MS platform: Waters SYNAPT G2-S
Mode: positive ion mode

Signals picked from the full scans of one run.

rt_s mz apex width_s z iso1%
72 158.010 4.6e2 18 - -
72 593.434 2.8e2 12 - -
72 503.491 2.4e2 9 - -
73 430.432 5.4e2 8 - -
73 637.295 3.0e2 34 - -
74 182.078 3.7e2 59 - -
74 374.372 3.1e2 14 - -
74 838.222 2.4e2 8 - -
74 517.538 2.2e2 20 - -
75 502.492 5.1e2 9 - -
75 614.168 4.9e2 22 - -
75 785.224 3.2e2 38 - -
75 423.468 3.2e2 33 - -
76 409.178 3.0e2 53 - -
76 240.984 2.9e2 17 - -
76 663.444 2.5e2 18 - -
77 408.355 5.2e2 15 - -
77 403.405 3.8e2 13 - -
77 523.592 3.2e2 6 - -
77 332.928 2.8e2 15 - -
77 311.161 2.7e2 9 - -
77 361.116 2.6e2 16 - -
77 360.934 2.6e2 10 - -
78 159.005 6.0e2 18 - -
78 375.093 4.4e2 21 - -
78 143.029 4.2e2 13 - -
78 332.903 2.6e2 17 - -
78 332.955 2.4e2 23 - -
78 411.135 2.2e2 9 - -
79 210.990 3.2e2 20 - -
79 346.305 3.1e2 31 - -
79 782.129 3.1e2 8 - -
79 472.450 2.8e2 11 - -
79 191.053 2.4e2 14 - -
79 361.080 2.4e2 9 - -
79 247.028 2.4e2 17 - -
79 360.396 2.2e2 16 - -
80 332.352 5.6e2 8 - -
80 361.165 4.3e2 8 - -
80 266.994 3.6e2 11 - -
80 332.919 3.0e2 12 - -
80 416.031 2.9e2 51 - -
80 333.073 2.6e2 22 - -
80 164.969 2.3e2 27 - -
81 348.321 5.8e2 17 - -
81 368.419 4.7e2 23 - -
81 332.303 4.4e2 12 2 47
81 333.045 4.1e2 6 - -
81 326.960 3.9e2 34 - -
81 538.146 3.0e2 11 - -
81 431.080 2.6e2 20 - -
81 361.145 2.5e2 11 - -
81 186.991 2.3e2 7 - -
81 332.934 2.2e2 9 - -
83 312.358 5.6e2 22 - -
83 360.956 4.6e2 12 - -
83 142.033 3.9e2 44 - -
83 489.048 2.4e2 32 - -
83 386.120 2.3e2 8 - -
84 247.026 3.2e2 18 - -
85 341.012 6.0e2 30 - -
85 335.341 3.1e2 12 - -
85 275.101 2.2e2 4 - -
86 242.277 3.9e2 5 - -
86 429.085 3.2e2 10 - -
86 332.994 2.8e2 8 - -
86 430.436 2.4e2 6 - -
86 474.466 2.2e2 9 - -
87 342.013 2.4e2 31 - -
88 169.964 4.0e2 9 - -
88 360.944 2.8e2 9 - -
88 129.101 2.5e2 27 - -
88 332.886 2.2e2 8 - -
89 332.349 4.2e2 9 - -
89 615.394 3.9e2 14 - -
89 253.044 3.5e2 56 - -
89 294.169 3.0e2 39 - -
89 321.126 3.0e2 104 - -
90 376.351 6.0e2 40 1 29
90 247.035 3.3e2 17 - -
90 393.245 2.5e2 17 - -
91 280.093 3.5e2 8 - -
91 284.992 3.3e2 38 - -
91 194.077 2.9e2 31 - -
91 659.971 2.4e2 14 - -
91 332.910 2.4e2 16 - -
92 552.627 4.1e2 50 - -
92 374.374 3.5e2 20 - -
92 278.951 2.9e2 15 - -
92 417.030 2.7e2 7 - -
92 633.101 2.6e2 21 - -
93 836.238 6.0e2 7 - -
93 346.342 5.2e2 24 - -
93 614.172 4.9e2 13 - -
93 304.056 2.8e2 11 - -
93 403.101 2.6e2 41 - -
93 400.979 2.6e2 8 - -
94 472.451 2.9e2 5 - -
94 539.157 2.8e2 56 - -
94 127.074 2.4e2 30 - -
